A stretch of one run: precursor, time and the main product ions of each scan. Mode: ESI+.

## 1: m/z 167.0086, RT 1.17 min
125.9858   100, 84.9574   97, 145.0178   69, 143.9958   66, 125.0605   59, 148.1126   53, 107.0818   52, 95.0481   43, 120.0843   43, 130.9671   41, 148.9702   40, 128.0585   38, 162.0025   37, 137.0254   36, 149.0943   34, 150.0117   34, 139.9836   32, 147.9469   21, 145.8699   20, 95.9935   12, 146.1032   12

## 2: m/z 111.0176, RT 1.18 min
88.0221   100, 97.0236   79, 100.0150   43, 96.0081   41, 87.0031   38, 106.0176   34, 88.0043   33, 79.0163   33, 99.0131   27, 101.0884   22, 97.9829   16, 90.8955   10, 109.0119   7, 100.0326   6, 91.0626   5

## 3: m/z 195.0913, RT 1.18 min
195.0908   100, 165.0887   47, 113.9393   42, 168.0761   42, 181.0426   34, 154.0901   34, 136.0704   33, 138.0711   32, 149.0626   32, 164.0674   32, 119.0321   31, 150.0605   27, 135.9187   27, 155.0307   27, 167.0764   27, 178.0080   25, 152.9561   22, 121.9617   20, 165.0401   13, 134.0780   7

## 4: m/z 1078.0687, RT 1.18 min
157.0814   100, 930.8102   21, 158.0856   18, 627.2727   17, 672.4717   17, 604.9495   15, 160.1246   15, 157.1068   14, 563.5934   14, 158.0023   14, 360.8865   14, 998.7063   14, 610.3018   13, 781.9675   13, 890.6969   13, 921.9903   12, 945.0056   12, 183.0970   12, 857.3078   11, 693.9453   10, 818.0372   10, 945.9909   9, 1008.2072   9, 957.8358   7, 815.2163   6

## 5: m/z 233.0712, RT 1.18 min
233.0748   100, 205.0415   72, 206.1402   62, 193.0918   44, 192.9508   42, 187.0500   40, 188.1240   40, 215.1111   37, 99.9868   35, 191.0177   34, 217.0713   33, 199.1285   21, 221.0065   21, 210.0303   15

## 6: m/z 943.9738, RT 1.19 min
523.1094   100, 668.9666   100, 792.8127   100, 600.7177   94, 841.8654   80, 615.3073   79, 705.7758   77, 766.5114   77, 447.8716   70, 687.4227   70, 167.0944   65, 677.9897   64, 902.0180   61, 614.8828   53, 526.9584   52, 611.1477   52, 760.8136   50, 626.7543   45, 680.5936   45, 587.8896   44, 463.9255   41, 591.9888   33, 733.9635   30, 897.3616   30, 720.1985   29

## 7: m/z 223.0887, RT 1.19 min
177.1328   100, 197.0110   93, 189.1299   88, 182.0590   81, 143.1068   78, 183.0997   78, 134.0572   77, 207.1386   77, 216.9657   75, 120.0766   74, 141.9624   73, 148.0704   71, 209.0680   70, 85.0993   68, 207.0355   66, 166.0900   63, 139.9601   60, 191.1167   60, 177.0983   58, 207.0957   55, 166.0490   52, 187.0364   52, 204.0907   52, 152.1449   48, 158.0887   41, 206.9926   40, 144.0488   30, 110.1307   29

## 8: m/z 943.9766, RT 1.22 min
699.8083   100, 701.0198   63, 575.6342   58, 642.1590   56, 535.4948   51, 760.8903   50, 387.0344   49, 831.7038   48, 164.1285   47, 682.9683   47, 768.9597   44, 853.5936   42, 295.0440   41, 638.0703   41, 922.0201   41, 879.8363   39, 508.7746   38, 508.9048   37, 921.9778   33, 620.9481   30, 622.3622   28, 765.8612   28, 598.8507   26, 644.0264   25, 590.9528   21, 181.1068   19, 451.0190   19, 494.9622   17

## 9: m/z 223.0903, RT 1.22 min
118.0396   100, 187.0581   95, 201.1388   92, 141.1658   89, 206.0001   84, 147.1032   76, 181.0479   76, 158.1161   75, 207.0985   71, 136.9228   70, 212.0860   68, 182.9807   67, 187.9711   67, 153.0840   64, 140.9956   63, 207.1414   62, 141.9550   61, 205.0842   61, 163.0110   53, 182.9435   39, 178.0584   38, 201.0372   22, 166.0977   21, 120.0744   14

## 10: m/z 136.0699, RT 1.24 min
124.0343   100, 109.0763   83, 89.0398   66, 85.0295   59, 108.0560   54

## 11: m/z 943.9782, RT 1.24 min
943.9909   100, 536.2320   35, 593.9030   34, 788.9114   34, 753.8029   33, 764.7930   28, 535.8495   28, 687.4278   28, 733.4835   26, 764.4628   26, 878.0603   25, 801.4096   24, 786.9729   23, 846.2828   22, 213.0464   21, 900.5659   18, 586.0090   16, 411.9491   15, 891.5996   14, 758.6575   11, 380.0342   11, 392.9890   7

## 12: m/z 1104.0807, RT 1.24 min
183.0958   100, 958.4822   21, 914.1445   19, 181.0845   19, 943.9654   19, 758.4382   17, 540.8737   16, 556.6597   15, 915.8723   15, 179.0690   15, 1039.8910   14, 184.1029   14, 1047.9353   14, 645.9522   13, 441.9565   12, 626.0269   12, 881.9865   11, 803.6705   11, 1043.3531   11, 777.8209   10, 531.9774   10, 750.8442   9, 1070.9839   9, 737.0291   9, 956.0807   9, 829.3350   9, 966.5957   9, 1054.4203   9

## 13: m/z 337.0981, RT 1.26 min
337.1019   100, 183.1025   28, 87.0417   25, 85.1030   24, 234.9697   24, 82.0211   23, 277.2403   23, 157.0819   22, 253.0099   22, 303.2989   20, 147.0405   20, 223.0928   20, 209.9005   19, 335.1847   19, 292.0299   18, 334.9132   18, 294.8493   17, 313.1968   16, 225.1234   15, 313.1520   15, 314.2130   14, 289.1596   13, 205.9974   12, 184.9952   11, 205.0872   7, 184.1462   6

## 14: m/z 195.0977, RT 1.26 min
136.0726   100, 95.0869   62, 135.0549   62, 193.0725   61, 165.0605   60, 177.0481   60, 184.0625   60, 130.9655   51, 84.9580   50, 139.0081   50, 167.0739   47, 149.1525   42, 172.9750   42, 165.0989   41, 138.0618   40, 154.0831   40, 137.0743   38, 156.0658   6

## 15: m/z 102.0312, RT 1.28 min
88.0222   100, 79.0169   73, 97.0267   47, 98.0301   15, 91.0322   14, 100.0265   14, 84.9579   12, 99.8594   9, 88.0977   9, 99.9111   7, 92.0452   6

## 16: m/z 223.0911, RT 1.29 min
223.0932   100, 159.9646   25, 162.9475   19, 113.9647   19, 202.0486   19, 211.0987   18, 162.1026   18, 183.0998   18, 200.9751   17, 202.1109   17, 207.0669   14, 138.9682   14, 135.0822   13, 109.0950   12, 181.9408   12, 186.0089   12, 213.9712   12, 141.9757   10, 162.1862   10, 191.1304   10, 97.9671   10, 207.9815   6

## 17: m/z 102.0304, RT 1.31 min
88.0234   100, 79.0167   65, 97.0282   58, 91.0252   28, 84.9602   11, 88.0024   11, 94.0514   10, 96.9474   9, 89.0173   9, 100.0305   4, 79.8776   3

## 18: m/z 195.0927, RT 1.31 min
136.0714   100, 195.0895   59, 151.0666   45, 120.0526   36, 175.0332   36, 190.1412   35, 90.0625   34, 138.0664   29, 150.1043   29, 159.0585   29, 186.0876   29, 130.9757   26, 170.9627   26, 134.9967   25, 134.9689   25, 154.8968   24, 136.9158   22, 176.0246   17, 154.9563   15, 111.8500   3

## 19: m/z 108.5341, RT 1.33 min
98.5118   100, 106.4936   57, 89.5081   56, 100.0326   53, 97.5382   14

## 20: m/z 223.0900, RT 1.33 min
223.0911   100, 141.9586   79, 202.0997   53, 209.1659   48, 95.0869   47, 207.0957   43, 181.9221   41, 187.0283   39, 180.9543   37, 97.9672   35, 120.0854   34, 128.9474   34, 151.0740   33, 191.1333   32, 193.0365   32, 202.1252   32, 120.0199   32, 167.0044   30, 155.0654   30, 218.9668   30, 139.9672   28, 191.0700   28, 153.0940   26, 182.9854   26, 182.0886   24, 178.9945   22, 209.0105   20, 171.9583   15

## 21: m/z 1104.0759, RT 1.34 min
183.0970   100, 184.1047   14, 1018.6169   13, 800.9763   12, 370.9102   12, 181.0824   11, 759.1021   11, 760.9236   10, 683.0779   10, 223.1063   10, 253.1081   10, 898.5189   10, 562.9464   9, 714.0856   9, 185.0954   8, 944.9962   8, 944.0125   8, 917.1743   8, 943.9716   8, 995.9409   8, 1076.9524   7, 853.2278   6, 806.8619   6, 709.1586   6, 481.8512   5, 303.9127   4

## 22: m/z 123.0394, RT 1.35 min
82.0247   100, 91.0265   95, 88.0230   92, 100.0326   83, 102.0311   79, 97.0254   77, 111.0408   77, 97.0729   75, 83.0554   69, 79.0155   64, 104.0055   46, 113.0573   44, 99.9072   18

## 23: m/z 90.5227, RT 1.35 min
79.0166   100, 88.0211   64, 81.5208   22, 90.5259   9, 79.5188   4

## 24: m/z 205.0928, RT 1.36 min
188.0705   100, 146.0600   71, 205.0965   46, 189.0734   20, 147.0593   19, 118.0648   17, 159.0927   13, 187.0990   10, 125.0961   9, 160.0970   9, 114.9720   9, 182.0268   8, 180.0879   8, 187.1698   8, 182.9974   7, 190.0699   7, 132.0780   7, 90.0550   7, 144.0823   7, 149.0067   7, 110.0597   7, 162.9451   7, 165.0605   7, 170.0557   7, 130.0708   6, 144.0464   5, 159.0310   5, 147.0863   4

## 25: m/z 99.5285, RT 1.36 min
88.0230   100, 79.0164   58, 88.9986   50, 82.0121   43, 82.1004   17

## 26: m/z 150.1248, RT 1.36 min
150.1272   100, 132.0029   6, 118.9865   4, 109.1138   4, 139.0621   4, 133.0062   4, 110.0063   4, 88.0099   4, 116.0045   4, 126.0529   4, 129.0355   4, 128.0179   4, 134.0872   4, 106.0197   4, 146.0346   4, 80.8787   4, 140.0307   4, 119.9545   3, 114.9848   3, 135.1066   3, 131.8450   3, 104.0107   3, 148.1116   3, 130.9553   2, 83.0789   1

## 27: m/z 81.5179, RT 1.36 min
79.0164   100, 81.5172   100, 79.5188   80

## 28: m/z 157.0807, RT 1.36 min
157.0826   100, 136.0462   18, 110.0096   16, 115.9622   16, 139.1114   14, 139.0714   13, 100.9983   12, 131.9867   12, 126.8833   7, 145.8363   6, 126.8339   5, 147.9348   2

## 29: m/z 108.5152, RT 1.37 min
98.5126   100, 87.0194   54, 97.5186   53, 88.5073   48, 99.8674   22, 99.6865   18

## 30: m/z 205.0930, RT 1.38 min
188.0701   100, 146.0611   22, 159.0934   14, 189.0701   14, 171.0695   8, 141.9948   7, 123.0809   6, 132.0855   6, 190.0673   6, 118.9735   6, 100.9964   6, 163.9400   6, 167.0148   5, 192.0287   5, 118.0613   5, 187.9891   5, 113.0616   5, 147.0599   5, 147.0792   5, 107.0839   5, 128.9565   5, 170.0563   5, 181.9517   5, 188.0259   5, 187.1509   4, 135.0408   4, 144.0807   4, 186.0878   3

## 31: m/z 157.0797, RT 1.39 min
157.0824   100, 107.0386   41, 124.0499   35, 143.0545   33, 142.9855   32, 100.9964   32, 125.0272   32, 97.9889   31, 117.9640   30, 106.9871   30, 101.0224   28, 137.0208   28, 139.0763   27, 116.9761   25, 111.0852   23, 139.0035   22, 114.0903   19, 137.9192   19, 113.9649   17, 95.0443   14

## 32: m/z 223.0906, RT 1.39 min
164.0802   100, 168.1097   99, 200.1128   92, 201.9612   87, 178.9866   81, 214.1578   75, 109.0286   74, 151.1401   71, 94.0670   69, 177.1064   69, 166.0850   68, 174.1865   68, 156.9921   67, 149.0238   62, 120.0767   60, 141.9519   60, 192.0480   60, 178.8908   58, 177.0349   55, 179.0745   52, 97.9692   51, 182.0457   51, 181.0802   50, 119.9655   49, 105.0710   48, 207.1245   48, 159.9636   45, 155.9962   43

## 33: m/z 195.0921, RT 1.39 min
195.0897   100, 136.0757   85, 150.0728   63, 142.9831   54, 153.9476   54, 185.0738   52, 137.0860   50, 163.0646   47, 111.1230   46, 163.0824   44, 166.0440   43, 177.0535   42, 135.0488   41, 137.0581   39, 125.0561   37, 158.9658   37, 138.0642   35, 107.0839   33, 154.0831   33, 171.0305   30, 177.0932   19, 153.1852   11

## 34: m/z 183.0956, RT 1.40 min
183.0991   100, 141.9603   14, 159.9683   12, 162.0098   7, 97.9685   7, 161.9687   7, 171.0358   5, 139.0364   5, 161.0630   5, 109.0993   5, 141.9796   5, 144.1254   5, 150.0387   5, 74.9368   4, 123.0760   4, 143.9616   4, 113.9643   4, 162.0673   4, 143.9964   4, 163.0799   4, 98.9745   4, 165.1272   4, 97.9948   4, 153.0473   4, 126.0865   4, 127.9722   4, 165.0351   4, 133.9767   4

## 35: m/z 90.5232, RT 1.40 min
79.0174   100, 88.0220   100, 79.9276   15, 84.9323   12

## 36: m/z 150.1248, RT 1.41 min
150.1269   100, 132.0041   15, 139.9838   5, 93.0717   4, 136.1022   4, 134.1000   4, 146.9972   4, 110.0079   4, 90.9753   4, 142.0328   4, 126.0441   4, 135.1031   4, 141.9854   4, 125.9994   3, 89.0644   3, 142.9998   3, 128.0158   3, 138.8745   1

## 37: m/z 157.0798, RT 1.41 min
157.0824   100, 139.0740   37, 126.9663   24, 136.0302   24, 137.0348   23, 128.0698   21, 139.9626   21, 105.0710   19, 122.0344   18, 121.0711   18, 97.9909   17, 116.9761   16, 125.0228   15, 141.0950   15

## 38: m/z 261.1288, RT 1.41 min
181.0455   100, 232.9728   100, 174.9939   94, 183.1134   87, 167.0303   81, 230.8270   81, 225.1504   80, 108.0624   79, 206.9470   77, 254.9544   76, 132.1036   74, 242.0297   73, 183.0218   67, 200.9246   67, 145.0851   66, 219.9901   60, 238.0151   59, 199.0638   57, 243.1208   53, 233.0730   46, 243.0246   44, 214.0880   20, 186.2263   19

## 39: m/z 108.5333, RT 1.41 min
88.0231   100, 92.9469   65, 100.0048   43

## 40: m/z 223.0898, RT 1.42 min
207.1417   100, 177.0085   89, 166.0825   80, 200.1354   77, 96.0404   74, 181.0642   73, 192.0563   71, 129.0470   69, 141.8668   66, 158.9007   66, 192.0894   64, 159.9699   60, 187.0447   60, 176.0328   54, 155.1572   52, 182.9839   51, 164.0930   50, 147.1178   49, 121.0229   45, 193.0201   40, 203.0204   37, 182.9437   36, 192.1308   35, 191.1252   31, 206.1604   31, 186.1204   15, 142.0209   13

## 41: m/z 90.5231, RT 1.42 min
88.0236   100, 79.0154   90, 87.0008   23, 88.9253   12, 79.8759   7

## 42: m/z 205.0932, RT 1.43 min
188.0705   100, 146.0589   29, 205.0967   26, 144.0795   15, 189.0742   10, 180.9891   5, 91.0531   5, 132.0815   5, 172.0966   5, 129.9528   4, 131.0031   4, 186.9534   4, 193.0641   4, 198.0823   4, 141.0878   4, 118.0850   4, 147.0633   4, 159.0904   4, 170.0570   4, 188.1004   4, 143.1044   4, 183.0001   4, 187.0690   4, 187.9630   4, 146.9970   4, 163.0416   4, 107.0488   4, 142.0658   4

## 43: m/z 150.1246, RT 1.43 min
150.1279   100, 132.0068   19, 106.9747   7, 104.0066   6, 128.0231   5, 135.1009   5, 139.0503   5, 132.1217   5, 141.9971   5, 108.9891   5, 133.0036   5, 110.0075   4, 130.9803   4, 147.1732   4, 122.0958   4, 146.0310   4, 109.0452   3

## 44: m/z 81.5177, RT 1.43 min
79.0155   100, 79.5188   11

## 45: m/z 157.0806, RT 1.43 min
157.0813   100, 133.9789   31, 110.0284   29, 95.0850   28, 132.0416   26, 111.0852   25, 116.9760   25, 139.0762   25, 97.1023   24, 155.0406   23, 115.9665   22, 128.9903   21, 138.0383   21, 106.9921   20, 81.0775   19, 145.0538   10, 128.9496   9, 155.0207   9

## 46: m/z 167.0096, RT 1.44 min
84.9566   100, 143.9944   86, 125.9832   63, 164.0316   39, 162.0114   37, 150.0093   37, 108.0457   34, 85.0589   34, 148.1095   32, 97.9928   27, 149.1087   27, 103.0528   27, 153.0570   24, 161.0881   22, 116.9652   8

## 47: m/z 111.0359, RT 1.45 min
88.0218   100, 79.0207   81, 100.0117   70, 91.0245   37, 102.0289   37, 99.0218   36, 88.0042   35, 100.0342   35, 97.0276   31, 98.8753   16, 97.1002   6

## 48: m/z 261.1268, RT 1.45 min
243.0521   100, 242.9838   98, 84.9579   97, 238.9398   97, 184.0973   95, 137.1348   94, 86.0953   91, 132.1062   89, 109.0638   86, 183.0914   85, 191.0615   82, 153.1233   80, 207.0296   78, 130.9961   74, 244.1144   69, 254.9539   69, 225.1589   66, 194.9295   65, 255.9495   55, 237.9993   48, 197.0443   31

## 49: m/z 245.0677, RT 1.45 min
197.0471   100, 109.0409   94, 191.0780   92, 153.0962   91, 171.0068   91, 185.0789   86, 118.0871   83, 188.9737   80, 205.1012   80, 115.0743   78, 169.0371   77, 227.0263   77, 187.1015   75, 188.0665   72, 245.0698   72, 156.0805   71, 181.0424   69, 221.1009   68, 199.0497   63, 203.0030   60, 173.0952   58, 175.1199   55, 217.0828   55, 196.9940   52, 196.1123   49, 212.1641   40, 228.1492   17

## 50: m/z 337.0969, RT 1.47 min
172.0704   100, 165.0221   97, 225.0784   95, 224.0972   81, 305.1837   81, 163.0847   77, 223.0906   71, 273.0869   69, 183.0969   68, 205.1212   68, 225.1113   65, 331.2190   63, 335.1351   55, 285.0184   51, 230.0321   49, 333.0688   49, 296.1423   43, 331.8387   26, 313.1940   22

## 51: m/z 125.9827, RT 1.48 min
84.9557   100, 108.0891   71, 97.9951   61, 115.0445   57, 102.9679   48, 99.0120   46, 125.9791   46, 103.1053   22

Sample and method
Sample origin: Homo sapiens
MS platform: maXis
Time: 4 months after first collection (Time2)
Method: maXis Impact, ESI positive
Extract: ethanol-water (1:1)
Material: hand skin swab
Data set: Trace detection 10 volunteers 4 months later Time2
